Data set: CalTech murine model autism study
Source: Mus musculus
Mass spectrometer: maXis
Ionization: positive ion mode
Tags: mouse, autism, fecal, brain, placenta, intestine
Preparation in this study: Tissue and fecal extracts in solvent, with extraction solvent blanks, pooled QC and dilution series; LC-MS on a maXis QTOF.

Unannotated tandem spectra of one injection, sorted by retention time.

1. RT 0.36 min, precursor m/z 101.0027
84.0533,6% 88.0228,7% 90.9470,7% 97.0272,6% 101.0031,100%

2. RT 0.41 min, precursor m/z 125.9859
84.8802,5% 84.9596,100% 102.9743,13% 120.9815,9% 121.0047,8%

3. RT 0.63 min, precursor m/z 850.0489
336.1764,13% 362.2174,6% 391.0714,15% 391.9406,8% 461.8922,11% 479.7312,9% 481.8620,8% 523.9716,7% 543.9639,7% 544.0557,10% 582.9563,9% 637.7466,6% 638.6371,7% 643.0720,8% 655.9699,9% 675.9507,12% 676.9838,9% 720.6877,9% 726.5430,8% 746.3826,5% 787.4713,10% 794.6696,9% 807.7848,6% 807.9962,100% 809.0063,39% 810.0063,10%

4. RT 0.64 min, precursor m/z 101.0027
79.0188,20% 88.0076,10% 97.0270,11% 101.0027,100%

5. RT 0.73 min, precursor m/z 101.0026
79.0165,13% 88.0220,22% 97.0268,10% 101.0028,100%

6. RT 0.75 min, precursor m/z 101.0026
84.0766,11% 101.0024,100%

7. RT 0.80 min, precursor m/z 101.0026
100.0804,13% 101.0032,100% 101.0600,15% 101.0795,9%

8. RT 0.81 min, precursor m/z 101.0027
88.0160,9% 90.9328,5% 101.0032,100%

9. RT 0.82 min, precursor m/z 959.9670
171.9823,8% 401.9293,7% 510.3705,14% 514.1244,7% 562.3586,9% 565.9567,7% 580.8887,8% 617.0460,8% 637.9841,7% 675.8917,7% 677.9906,11% 694.7000,7% 713.9234,7% 713.9631,7% 726.8421,9% 732.9711,7% 771.7137,7% 786.9904,8% 795.7361,9% 816.6534,8% 825.8151,7% 830.8416,7% 844.3779,7% 845.6109,8% 868.7429,7% 922.0452,7% 957.9844,26% 959.9725,100%

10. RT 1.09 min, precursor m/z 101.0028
84.0798,7% 98.0159,11% 101.0017,100%

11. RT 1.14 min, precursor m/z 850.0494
177.9774,8% 246.9170,7% 367.9576,10% 411.9203,10% 432.9442,8% 451.9514,8% 482.0105,8% 484.6781,18% 489.8464,11% 523.7455,9% 537.6821,15% 563.9947,12% 588.7177,11% 596.8808,7% 635.7092,9% 635.9632,7% 675.8978,11% 675.9706,32% 693.9835,17% 696.9616,8% 731.8104,9% 755.3249,13% 765.9842,12% 807.7828,10% 807.9120,17% 808.0033,100% 809.0005,28% 850.0432,48%

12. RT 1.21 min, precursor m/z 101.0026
88.0227,8% 97.0311,14% 101.0029,100%

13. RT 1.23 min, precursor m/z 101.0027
84.9590,9% 98.0181,13% 98.9879,6% 101.0032,100%

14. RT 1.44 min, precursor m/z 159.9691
79.0216,8% 80.0207,7% 81.0189,19% 83.0178,11% 84.9610,6% 97.9696,25% 98.9787,9% 100.9999,7% 113.9601,18% 116.9849,10% 125.9873,7% 126.0336,9% 128.9521,10% 141.9565,13% 141.9834,5% 142.9598,8% 146.9571,6% 150.9619,8% 152.9494,7% 159.9675,100%

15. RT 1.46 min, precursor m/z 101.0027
85.9426,5% 101.0020,100%

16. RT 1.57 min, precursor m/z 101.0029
78.8789,8% 79.0189,30% 88.0224,10% 97.0276,40% 98.0119,8% 101.0035,100%

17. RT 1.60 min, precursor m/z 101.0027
79.0184,39% 88.0239,25% 92.0136,15% 95.0078,15% 97.0289,92% 101.0029,100%

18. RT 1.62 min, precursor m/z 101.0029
88.0219,29% 97.0272,28% 98.0158,5% 101.0031,100%

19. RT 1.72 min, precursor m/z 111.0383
87.0037,100% 88.0226,56% 94.9031,16% 96.0082,22% 97.0299,26% 97.9898,18% 99.0116,46% 105.0108,27%

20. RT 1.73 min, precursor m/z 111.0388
78.0007,36% 87.0040,88% 88.0215,52% 96.0103,100% 97.0296,16% 99.0119,13% 105.0124,19% 106.0170,13% 109.0179,16%

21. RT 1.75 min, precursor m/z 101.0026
79.0188,14% 86.0014,10% 88.0216,21% 90.9493,10% 97.0277,16% 101.0041,100%

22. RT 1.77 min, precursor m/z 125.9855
82.0660,11% 84.9596,100% 99.0300,4% 102.9681,12% 103.9564,9% 109.0269,7% 110.9763,11% 116.0062,8% 116.0486,11%

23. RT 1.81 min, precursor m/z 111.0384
85.8893,25% 87.0027,87% 96.0067,100% 99.0020,20% 108.0181,24%

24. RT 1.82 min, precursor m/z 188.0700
84.9602,10% 98.9755,9% 117.0573,9% 118.0652,11% 118.9414,9% 123.0024,9% 131.0299,14% 136.9432,10% 144.9561,5% 145.0858,12% 146.0188,9% 146.0617,66% 162.9677,5% 164.0355,12% 166.9916,12% 176.9648,7% 177.0399,10% 181.9523,19% 188.0675,100%

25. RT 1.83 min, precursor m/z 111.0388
79.0100,12% 79.0833,7% 82.0603,17% 87.0028,100% 88.0239,11% 90.9819,10% 92.9775,5% 96.0088,97% 97.0246,11% 98.0203,10% 99.0149,34%

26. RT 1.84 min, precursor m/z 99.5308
86.0036,65% 87.0059,100% 89.0003,68% 90.9487,49% 97.0286,73%

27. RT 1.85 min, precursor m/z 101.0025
79.0165,16% 86.0016,10% 88.0233,70% 89.9419,15% 95.0090,26% 97.0281,60% 98.0076,14% 101.0033,100%

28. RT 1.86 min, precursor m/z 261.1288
132.9684,14% 142.0481,6% 152.9624,7% 162.9513,8% 173.0986,7% 195.0113,5% 199.1633,10% 202.0126,15% 203.0796,8% 220.9359,6% 228.0701,8% 233.9841,9% 242.9246,10% 243.9862,9% 251.0341,4% 261.1308,100%

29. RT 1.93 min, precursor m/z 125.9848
79.0189,10% 84.9600,100% 85.9622,19% 123.9936,19%

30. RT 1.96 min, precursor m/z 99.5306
79.0146,28% 87.0025,100% 87.0666,14% 88.0084,34% 88.0240,52% 95.0084,36% 96.0073,96% 97.0251,38%

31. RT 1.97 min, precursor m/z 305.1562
141.0010,8% 151.0765,9% 156.9941,7% 160.1021,14% 178.9804,12% 184.9740,8% 185.0136,6% 186.9557,7% 200.1074,9% 217.9585,11% 226.1156,12% 226.9860,7% 229.8053,19% 232.0294,6% 235.9915,7% 237.0162,8% 250.8257,14% 256.9814,7% 260.9263,6% 263.1062,6% 273.1602,14% 275.0848,8% 282.0323,7% 283.0668,6% 288.0141,10% 295.0332,6% 303.2317,7% 305.1549,100%

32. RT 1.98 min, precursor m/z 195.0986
90.0611,24% 116.9849,20% 125.0591,20% 135.0454,43% 137.0620,27% 142.9788,29% 150.0858,35% 160.0334,33% 162.9969,30% 167.0379,25% 170.9552,20% 171.9873,24% 173.9817,28% 179.0022,21% 187.8578,17% 188.0038,26% 195.1022,100%

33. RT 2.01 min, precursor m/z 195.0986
131.9721,9% 135.0434,35% 143.9852,13% 145.0724,9% 154.9650,7% 163.0288,17% 163.1143,8% 174.9704,8% 178.9512,16% 179.0866,8% 190.9856,9% 195.0995,100%

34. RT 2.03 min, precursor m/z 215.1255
132.9305,5% 133.9702,10% 134.9696,5% 144.9974,6% 146.0067,9% 159.0007,9% 199.9971,9% 200.9468,9% 213.1138,7% 215.1239,100%

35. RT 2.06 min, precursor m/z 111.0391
87.0053,44% 96.0096,100% 98.0202,19% 99.0127,65% 100.0330,25% 105.0122,20% 109.0277,22%

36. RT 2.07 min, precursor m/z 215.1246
79.0528,5% 97.0675,4% 124.1078,6% 127.0781,6% 131.9282,5% 136.9333,8% 141.0828,6% 142.9543,5% 143.9895,7% 154.9818,6% 161.0070,7% 172.9762,6% 175.0381,9% 184.0520,8% 191.9655,4% 202.8716,3% 215.1256,100%

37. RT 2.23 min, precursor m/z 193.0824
91.0584,13% 135.0418,4% 142.0190,8% 146.0694,6% 150.9740,4% 151.0004,5% 164.0089,3% 165.0174,7% 165.9770,5% 169.0180,7% 169.0323,10% 170.0597,7% 170.9675,11% 172.9759,8% 181.0567,9% 182.8983,9% 193.0839,100%

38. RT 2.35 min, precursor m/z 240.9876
79.0169,31% 111.0524,32% 111.0804,32% 159.0587,34% 159.9626,16% 167.1066,23% 177.9570,34% 180.9864,86% 181.0488,20% 198.9927,100% 199.0978,27% 216.0754,20% 236.0066,40% 240.9861,24%

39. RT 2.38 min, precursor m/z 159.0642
115.9840,14% 116.9265,11% 117.0534,24% 123.0820,17% 125.0059,13% 130.0302,21% 134.9947,8% 135.9453,9% 140.0006,15% 140.0301,13% 141.0011,10% 147.0041,10% 159.0634,100%

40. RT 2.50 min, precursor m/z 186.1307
75.0273,8% 79.0204,18% 114.9688,7% 117.9894,11% 118.9394,9% 127.0917,8% 127.9800,6% 140.0729,13% 143.0866,9% 144.0207,10% 145.1001,19% 159.0079,8% 161.9680,7% 163.1138,100% 164.0574,13% 164.1159,16% 165.0488,18% 175.0553,9% 179.9500,5% 181.1239,33% 181.9430,18% 186.1313,46%

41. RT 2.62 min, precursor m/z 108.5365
79.0198,21% 82.9959,39% 87.0041,100% 95.0100,87% 95.9916,40% 97.0086,36% 104.0140,43%

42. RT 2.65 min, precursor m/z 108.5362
74.9352,5% 77.9998,22% 86.0049,89% 86.0262,16% 87.0046,100% 88.0240,30% 95.0109,77% 95.0305,11% 96.0103,75% 97.0305,17% 97.9890,9% 98.0173,63% 99.0137,12% 99.9489,10% 100.0135,20% 100.9450,21% 101.0284,21% 104.0127,9% 104.1192,15% 107.0182,28%

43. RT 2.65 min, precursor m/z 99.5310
86.0037,16% 87.0045,100% 90.9502,9% 96.0098,11%

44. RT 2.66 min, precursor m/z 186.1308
75.0247,15% 79.0223,8% 84.9618,7% 97.9923,6% 103.0597,11% 120.9882,13% 121.0657,6% 127.0890,5% 132.0540,5% 135.0859,8% 139.0716,6% 144.9570,5% 145.1050,21% 159.0141,10% 163.0506,9% 163.1159,94% 164.1207,24% 168.9859,7% 179.9843,6% 181.0071,7% 181.1237,62% 182.1186,7% 183.0319,4% 186.1286,100%

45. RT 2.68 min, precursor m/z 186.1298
75.0224,8% 84.9559,4% 111.9248,5% 116.9873,4% 121.0278,5% 123.1176,5% 127.0937,14% 129.0711,5% 134.9420,5% 136.0250,6% 137.0528,6% 145.1000,12% 145.9137,6% 147.9735,5% 153.0113,4% 157.1557,5% 162.0049,9% 163.1141,100% 164.0385,7% 164.1164,12% 165.0028,11% 166.9627,5% 176.0156,6% 181.0990,8% 181.1251,43% 183.0175,4% 186.1310,98%

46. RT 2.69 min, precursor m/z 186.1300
108.0818,5% 117.0735,4% 123.9455,6% 125.9853,5% 127.0911,13% 128.0954,5% 128.9620,5% 145.1025,10% 154.0282,6% 161.9644,5% 163.1127,100% 163.9461,6% 164.1133,22% 181.1279,39% 181.9516,7% 186.1299,64%

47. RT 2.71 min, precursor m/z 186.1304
75.0256,9% 127.0742,4% 127.0944,11% 130.0203,5% 135.0017,4% 135.0897,6% 143.9971,9% 145.1010,18% 154.8542,5% 155.0656,6% 161.9674,4% 163.1147,100% 164.1147,9% 176.0674,6% 177.0185,5% 181.0128,5% 181.1281,30% 182.1273,5% 186.1318,52%

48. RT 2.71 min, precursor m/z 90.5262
79.0178,11% 82.0127,5% 87.0045,34% 88.0237,100%

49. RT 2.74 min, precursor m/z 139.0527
79.0200,100% 110.0949,8% 113.9641,14% 116.0044,45% 125.0095,49%

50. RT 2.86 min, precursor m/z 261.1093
79.0204,5% 110.0706,8% 111.1174,5% 142.0683,9% 145.1009,6% 170.9574,6% 180.9817,6% 190.9485,5% 199.0662,10% 200.1512,3% 204.0964,5% 238.9877,7% 243.2516,8% 244.1156,11% 257.0663,5% 261.1121,100%

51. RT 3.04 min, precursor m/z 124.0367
79.0554,16% 90.9451,18% 100.0384,19% 104.0326,11% 113.9628,10% 124.0385,100%
